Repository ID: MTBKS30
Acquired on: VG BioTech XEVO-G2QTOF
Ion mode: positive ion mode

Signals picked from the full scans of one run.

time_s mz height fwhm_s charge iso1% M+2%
658 381.240 1.5e2 5 - - -
658 227.197 1.4e2 13 - - -
658 163.037 1.1e2 14 - - -
659 282.244 2.1e2 9 - - -
659 547.356 2.1e2 10 - - -
659 102.072 2.0e2 16 - - -
659 140.963 1.1e2 17 - - -
659 526.430 2.7e2 12 - - -
659 528.246 1.8e2 6 - - -
659 158.152 1.6e2 7 - - -
659 68.992 1.4e2 9 - - -
662 172.957 2.9e2 17 - - -
662 139.963 1.9e2 8 - - -
662 473.310 1.6e2 6 - - -
663 88.508 2.5e2 11 - - -
663 284.261 2.4e2 4 - - -
663 189.961 1.5e2 5 - - -
663 185.114 1.5e2 15 - - -
663 163.989 1.4e2 19 - - -
663 124.087 3.5e2 7 - - -
663 130.159 2.0e2 8 - - -
663 174.956 1.5e2 12 - - -
664 136.021 2.0e2 7 - - -
664 254.150 1.9e2 9 - - -
665 149.024 3.0e2 24 - - -
665 236.143 2.6e2 18 - - -
665 349.176 1.7e2 10 - - -
665 170.097 1.6e2 10 - - -
666 100.075 2.3e2 23 - - -
666 139.990 1.9e2 12 - - -
666 353.206 1.2e2 16 - - -
667 111.522 2.3e2 19 - - -
667 207.160 1.8e2 10 - - -
667 142.093 1.3e2 6 - - -
667 281.285 1.1e2 7 - - -
668 171.144 2.4e2 7 - - -
668 109.101 1.5e2 7 - - -
668 182.959 1.2e2 7 - - -
670 282.912 3.5e2 6 - - -
670 279.094 2.6e2 19 - - -
